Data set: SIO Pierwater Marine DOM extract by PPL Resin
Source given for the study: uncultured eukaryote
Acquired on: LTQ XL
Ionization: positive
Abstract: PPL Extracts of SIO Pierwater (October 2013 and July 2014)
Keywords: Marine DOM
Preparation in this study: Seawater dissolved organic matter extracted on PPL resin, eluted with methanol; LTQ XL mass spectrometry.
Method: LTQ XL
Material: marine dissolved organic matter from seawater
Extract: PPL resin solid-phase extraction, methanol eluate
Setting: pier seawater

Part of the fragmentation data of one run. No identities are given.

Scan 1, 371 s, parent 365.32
{"mz": [348.168,347.247,337.275,335.245,334.240,333.224,329.235,323.339,321.322,319.253,315.218,307.344,305.343,304.736,303.316,301.207,291.122,289.208,287.282,281.179,279.221,277.221,275.315,267.276,263.241,261.249,259.260,251.269,249.226,247.232,235.223,233.221,219.223],
 "intensity": [7,87,9,6,4,100,10,5,21,11,7,5,17,5,7,3,17,4,3,2,4,7,2,2,4,3,3,3,3,3,3,3,2]}

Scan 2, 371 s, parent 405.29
{"mz": [405.289,391.351,389.186,388.276,387.310,376.833,375.352,374.201,373.251,369.301,363.283,362.315,361.361,360.374,359.332,355.272,347.234,346.345,345.176,343.283,341.210,333.294,331.337,327.850,323.399,317.250,313.181,303.226,289.289,288.308,279.329,277.249,273.276,261.189,245.189,231.183],
 "intensity": [8,6,5,21,74,4,8,13,100,9,5,4,33,8,7,7,5,8,33,12,6,7,19,5,5,14,5,8,5,4,4,5,5,4,5,7]}

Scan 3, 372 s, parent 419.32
{"mz": [404.257,402.256,401.297,391.320,390.420,389.364,388.335,387.315,384.226,383.140,377.332,376.080,375.356,373.262,369.187,363.378,360.225,359.149,357.390,355.339,347.216,346.311,345.243,344.240,339.150,327.037,317.269,315.294,309.238,304.263,294.127,275.180,265.261,246.773,231.103,229.055],
 "intensity": [5,24,64,10,4,4,28,100,4,11,8,4,37,13,4,3,9,36,11,6,7,5,8,5,3,7,8,6,6,4,4,5,5,8,5,11]}

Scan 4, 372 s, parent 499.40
{"mz": [491.073,490.305,483.480,482.301,481.304,471.396,470.245,469.331,468.247,467.295,464.383,463.324,461.276,456.414,455.424,453.284,449.352,440.329,439.232,437.324,435.237,426.298,425.354,423.491,421.378,419.431,411.456,410.763,409.289,397.264,381.295,372.279,371.366,367.294,340.302,323.381],
 "intensity": [5,5,7,30,70,8,4,5,32,100,8,15,4,7,18,5,7,10,38,13,5,5,17,8,4,3,8,3,4,4,5,5,4,3,4,3]}

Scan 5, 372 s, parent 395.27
{"mz": [379.766,378.368,377.258,367.253,366.308,365.328,364.310,363.203,359.233,352.262,351.259,350.413,349.194,345.251,337.217,336.322,335.182,333.294,331.085,322.240,321.324,319.259,317.204,307.258,306.179,305.176,297.117,293.294,292.361,291.293,289.181,281.186,277.252,275.236,265.208,251.273],
 "intensity": [2,10,54,7,2,4,9,100,7,5,16,4,6,8,4,8,33,8,4,4,11,2,4,8,2,3,2,3,4,2,2,2,3,3,3,4]}

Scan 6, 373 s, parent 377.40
{"mz": [362.293,360.234,359.251,349.286,347.220,346.288,345.222,341.398,334.268,333.296,332.302,331.292,327.318,321.272,320.305,319.279,318.250,317.325,316.311,315.316,314.181,313.294,305.135,304.286,303.161,301.281,300.202,299.294,291.351,289.274,275.323,273.196,265.217,247.254,245.220,219.152],
 "intensity": [3,18,68,11,3,14,100,5,3,32,4,13,4,5,3,5,7,23,4,9,3,9,3,7,11,5,3,6,3,7,3,4,3,4,4,4]}

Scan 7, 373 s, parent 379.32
{"mz": [364.315,362.291,361.335,351.363,349.342,348.203,347.232,343.253,337.284,336.238,335.332,334.674,333.307,329.215,321.298,319.218,317.224,315.312,307.197,306.313,305.227,303.267,301.295,293.245,291.311,289.183,287.346,279.258,277.232,275.114,273.331,263.218,261.195,251.118,249.311,233.165],
 "intensity": [2,9,71,12,7,3,100,9,3,3,22,2,9,7,5,29,8,3,2,4,17,6,5,3,10,3,2,2,5,4,2,4,2,5,4,4]}

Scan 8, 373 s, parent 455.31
{"mz": [445.881,439.105,438.266,437.355,427.189,425.338,424.275,423.198,420.315,419.186,412.470,411.262,409.242,405.342,397.195,396.302,395.264,394.410,393.186,391.389,382.281,381.281,379.243,377.164,367.292,365.346,363.290,353.301,351.278,341.347,337.388,327.260,323.308,322.370,309.275,307.292],
 "intensity": [3,3,7,59,6,7,6,100,3,14,4,16,6,8,4,4,24,2,11,5,2,13,6,4,6,4,3,4,4,3,4,4,8,3,5,2]}

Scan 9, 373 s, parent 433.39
{"mz": [417.339,416.241,415.262,406.310,405.172,404.275,403.268,402.253,401.203,397.284,390.271,389.320,388.448,383.262,374.317,373.248,372.262,371.227,360.309,359.306,358.288,357.244,356.242,347.345,346.417,345.204,344.199,333.077,330.201,329.375,321.247,319.224,306.212,305.296,278.217,272.775],
 "intensity": [8,73,76,10,8,7,8,72,100,8,33,42,15,10,15,28,8,11,9,20,11,10,6,6,10,6,6,9,6,7,6,6,8,8,7,6]}

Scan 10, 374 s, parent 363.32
{"mz": [346.410,345.246,335.348,331.299,321.391,319.317,318.700,317.324,313.297,305.194,304.247,303.339,301.308,299.235,289.285,288.171,287.140,285.176,277.225,275.161,273.205,271.215,264.102,261.207,259.161,257.160,249.232,246.255,245.246,243.215,235.284,233.245,219.174,205.133,201.124,177.079],
 "intensity": [19,78,15,100,8,26,5,14,9,4,6,36,9,4,25,4,5,8,6,11,3,9,4,7,7,5,4,3,6,3,8,4,5,5,3,6]}

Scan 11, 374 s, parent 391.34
{"mz": [374.289,373.200,363.301,362.234,360.227,359.135,355.172,349.261,348.274,347.344,346.299,345.202,341.241,335.288,333.148,332.224,331.182,330.246,329.320,327.290,318.197,317.220,315.062,314.117,313.175,306.254,304.095,303.208,299.259,289.151,281.354,271.224,263.117,260.296,249.260,235.187],
 "intensity": [52,82,18,9,40,100,7,5,13,29,9,12,12,6,10,24,37,6,13,7,9,20,5,6,7,7,5,11,6,7,6,5,8,5,5,6]}

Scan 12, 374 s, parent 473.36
{"mz": [456.401,455.371,445.291,443.369,442.489,441.302,437.332,435.360,430.463,429.326,428.505,427.152,423.177,415.273,414.164,413.099,411.371,409.257,400.297,399.296,397.367,395.249,387.291,385.401,383.392,373.358,372.415,371.267,369.283,345.379,343.338,341.228,339.249,313.355,287.230,285.231],
 "intensity": [11,70,10,6,12,100,12,3,5,42,8,9,9,3,5,31,16,4,4,13,3,8,3,7,4,4,4,4,5,8,5,4,5,5,5,5]}

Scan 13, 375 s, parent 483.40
{"mz": [474.090,467.258,466.292,465.322,455.319,453.448,452.239,451.239,447.267,440.458,439.375,437.368,433.432,425.358,424.371,423.298,421.340,419.303,409.317,407.380,395.224,393.206,391.240,381.115,379.238,377.354,369.312,367.282,365.377,363.404,355.169,353.407,351.289,349.388,339.330,337.225],
 "intensity": [4,4,7,62,4,8,7,100,12,4,24,5,4,4,4,34,12,8,19,4,8,7,4,5,6,3,3,5,3,3,5,3,5,4,3,4]}

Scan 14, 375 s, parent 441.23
{"mz": [425.421,424.416,423.224,413.376,411.292,410.391,409.260,408.339,405.335,397.333,396.344,395.291,391.241,383.384,382.354,381.334,380.420,379.376,377.348,367.356,365.373,363.209,353.271,351.210,349.218,341.252,339.268,337.211,335.260,325.223,323.221,321.166,313.327,309.276,295.301,265.153],
 "intensity": [5,10,82,5,3,6,100,7,16,19,2,6,9,3,3,25,3,10,6,13,5,4,9,4,3,3,7,4,2,4,3,2,2,3,4,2]}

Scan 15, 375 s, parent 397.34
{"mz": [388.190,380.204,379.205,369.043,367.337,366.224,365.203,362.372,361.392,353.271,352.435,351.310,347.269,341.099,339.300,338.202,337.199,335.182,333.282,324.185,323.166,321.286,319.298,310.367,309.221,307.361,305.145,295.283,293.218,291.110,279.147,269.173,267.173,265.256,253.237,235.207],
 "intensity": [3,11,65,4,3,7,100,2,7,14,3,5,11,2,2,4,25,6,5,3,16,4,4,2,8,3,3,4,4,4,4,4,2,3,2,2]}

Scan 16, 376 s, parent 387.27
{"mz": [377.799,370.278,369.267,368.278,359.326,357.369,356.205,355.068,345.352,344.414,343.358,342.650,341.348,337.218,333.204,329.226,328.216,327.341,325.320,323.280,315.314,314.292,313.243,310.722,309.221,299.264,296.305,295.169,285.151,283.286,273.025,263.110,261.217,258.185,256.087,227.178],
 "intensity": [7,23,57,8,34,5,9,100,6,9,22,14,18,6,5,8,10,22,9,9,8,7,23,6,7,15,9,12,12,7,11,7,5,6,8,5]}

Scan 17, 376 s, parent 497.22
{"mz": [480.297,479.359,478.574,469.016,467.468,465.398,464.547,461.396,459.327,454.241,453.328,451.406,447.358,439.304,437.336,436.675,435.429,423.340,422.407,421.306,419.311,415.219,409.296,407.431,405.297,395.209,393.349,381.455,379.218,369.391,365.366,351.193,337.218,335.166,327.216,295.219],
 "intensity": [4,62,20,8,4,100,27,13,5,5,28,5,5,4,29,16,11,13,6,10,4,5,10,6,6,9,5,4,4,4,4,3,5,4,4,3]}

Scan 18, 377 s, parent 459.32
{"mz": [450.105,443.451,442.420,441.314,431.314,429.419,428.339,427.238,424.183,423.295,421.377,416.333,415.308,414.431,413.214,409.202,408.159,401.353,400.256,399.150,397.299,395.319,386.348,385.266,383.200,381.365,372.414,371.313,357.406,355.359,333.155,331.285,329.383,315.366,301.267,287.242],
 "intensity": [6,6,15,68,4,5,13,100,3,12,4,4,29,4,6,8,3,3,6,21,12,4,4,9,8,3,2,6,3,4,2,5,3,3,2,2]}

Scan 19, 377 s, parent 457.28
{"mz": [448.087,441.281,440.381,439.288,438.436,429.190,427.365,426.304,425.236,424.255,421.278,419.245,414.340,413.342,411.358,407.262,399.187,398.241,397.243,395.249,393.338,385.243,384.354,383.314,381.344,379.312,369.286,367.368,359.317,357.369,355.374,351.277,339.281,330.323,329.334,325.223],
 "intensity": [4,4,12,70,16,8,5,9,100,13,21,5,3,24,6,9,4,3,25,9,6,4,4,14,5,4,5,4,3,3,6,4,3,4,7,5]}

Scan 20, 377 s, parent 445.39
{"mz": [429.229,428.311,427.247,417.275,416.310,415.184,414.243,413.236,410.334,409.285,402.249,401.247,400.405,399.351,396.327,395.392,387.443,386.276,385.294,384.360,383.269,377.252,372.332,371.322,370.186,369.328,357.289,355.335,343.323,341.307,317.334,315.289,313.332,311.226,301.268,297.211],
 "intensity": [13,37,85,10,5,8,50,100,16,13,20,29,10,12,5,7,6,16,24,9,9,5,9,15,6,5,15,9,7,11,6,5,5,8,7,8]}

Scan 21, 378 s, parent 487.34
{"mz": [470.419,469.329,459.282,457.475,456.313,455.246,451.334,445.233,444.336,443.230,441.439,437.477,431.368,429.268,428.280,427.214,426.381,425.331,423.267,416.729,414.356,413.252,411.421,407.266,400.371,399.296,395.242,385.410,383.369,381.273,373.442,367.316,349.294,344.208,325.296,260.271],
 "intensity": [19,59,11,7,16,100,10,5,11,31,7,7,4,8,5,26,4,14,8,5,4,13,5,5,4,7,4,7,6,4,8,6,5,5,4,5]}

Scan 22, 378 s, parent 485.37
{"mz": [469.568,468.373,467.301,457.484,455.485,454.379,453.269,449.245,441.251,439.354,435.211,425.294,423.330,421.193,413.335,412.261,411.364,409.332,407.433,405.118,403.110,397.336,396.379,395.342,393.237,383.226,381.190,379.211,355.310,353.272,351.257,329.231,325.158,322.363,299.137,259.284],
 "intensity": [5,14,60,6,6,13,100,10,27,6,5,32,10,6,4,3,29,6,4,3,3,9,3,4,4,5,6,4,6,4,4,5,3,3,4,4]}

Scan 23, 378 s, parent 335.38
{"mz": [320.237,318.310,317.258,308.160,307.249,306.240,304.160,303.197,300.183,293.316,292.310,291.289,289.277,285.311,281.154,277.140,276.092,275.195,272.967,271.239,267.331,263.263,262.287,261.201,259.206,257.074,251.255,247.246,243.144,235.132,234.122,233.199,232.253,231.235,229.184,219.012],
 "intensity": [4,12,68,5,19,5,9,100,4,11,7,8,7,4,3,6,15,31,4,8,4,8,3,7,4,4,3,13,8,3,5,9,4,5,5,3]}

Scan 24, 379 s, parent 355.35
{"mz": [346.863,346.205,340.163,339.317,338.301,337.263,328.367,327.235,325.275,324.335,323.148,319.182,313.291,312.233,311.135,310.099,309.295,305.139,299.131,297.271,296.222,295.149,293.219,285.264,281.212,278.900,271.199,267.092,265.324,263.194,257.216,256.041,242.220,238.280,221.074,185.122],
 "intensity": [6,5,16,6,21,100,7,40,7,14,66,16,12,12,22,6,20,8,6,14,12,48,14,8,30,6,6,28,6,5,5,8,8,8,8,10]}

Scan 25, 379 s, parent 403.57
{"mz": [387.363,386.312,385.240,376.284,375.266,374.329,373.394,372.247,371.240,368.216,367.046,360.311,359.311,358.265,357.316,354.241,353.190,346.356,345.325,344.299,343.363,341.376,330.262,329.310,328.275,323.336,322.237,318.322,316.221,315.221,312.250,301.282,300.187,249.125,213.091,174.111],
 "intensity": [7,77,61,12,12,5,8,100,91,10,15,26,28,11,6,9,9,5,8,33,18,11,20,15,8,5,5,5,10,10,5,8,5,5,5,5]}

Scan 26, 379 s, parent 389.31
{"mz": [372.431,371.241,361.360,359.272,358.239,357.226,353.290,351.314,347.343,345.253,343.268,339.150,333.150,331.306,330.340,329.338,327.339,325.254,317.323,316.328,315.283,313.212,309.306,301.291,297.227,287.262,285.262,284.199,269.210,261.243,257.204,235.016,229.201,217.194,215.235,205.235],
 "intensity": [9,86,12,8,4,100,15,4,3,30,12,4,3,9,5,27,11,8,3,3,19,7,5,8,6,6,4,4,4,6,5,4,3,3,3,3]}

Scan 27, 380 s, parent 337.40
{"mz": [327.734,320.232,319.269,309.308,306.374,305.209,301.293,295.203,294.220,293.330,291.219,286.941,281.221,279.162,278.299,277.319,275.255,273.287,267.141,264.295,263.229,261.284,259.071,255.220,251.204,249.247,245.289,237.278,235.261,222.088,217.231,208.998,205.118,200.170,197.038,163.177],
 "intensity": [4,5,85,15,8,100,8,5,8,12,15,10,7,8,3,23,14,13,7,7,10,12,3,4,5,10,3,4,12,4,4,4,3,3,4,3]}

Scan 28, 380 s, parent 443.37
{"mz": [427.391,426.273,425.246,415.376,413.311,412.294,411.234,408.281,407.314,400.382,399.302,398.392,397.315,393.253,385.397,384.274,383.272,382.283,381.312,379.199,371.367,370.288,369.296,368.192,367.223,365.326,357.368,356.428,355.240,353.279,351.240,341.312,339.283,315.239,297.265,289.271],
 "intensity": [4,20,75,7,8,20,100,4,15,9,26,7,8,5,3,6,21,4,10,8,3,6,8,3,6,3,3,4,6,4,3,4,3,4,3,3]}

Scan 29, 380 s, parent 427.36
{"mz": [418.127,411.469,410.238,409.222,399.347,397.330,396.267,395.223,391.308,389.189,384.279,383.341,381.314,377.247,369.337,368.355,367.298,365.258,363.255,354.291,353.305,351.244,349.201,348.090,339.204,337.256,335.325,325.234,323.175,309.311,307.317,295.249,285.258,283.220,281.297,241.062],
 "intensity": [3,9,17,78,5,4,16,100,10,2,6,14,6,8,2,8,27,8,5,5,12,3,4,2,5,3,3,3,4,2,4,2,3,2,2,2]}

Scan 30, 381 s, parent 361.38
{"mz": [344.247,343.282,333.360,332.323,331.324,330.259,329.226,325.137,323.250,319.327,318.284,317.348,316.294,315.314,311.212,303.368,302.292,301.233,299.039,297.262,288.234,287.282,285.208,274.283,273.081,272.329,270.937,269.328,249.157,247.187,245.270,241.057,233.269,219.140,218.206,204.985],
 "intensity": [12,67,17,3,7,5,100,7,5,5,7,15,4,8,3,10,8,36,3,4,4,8,5,5,9,4,4,4,3,6,4,4,3,4,5,4]}
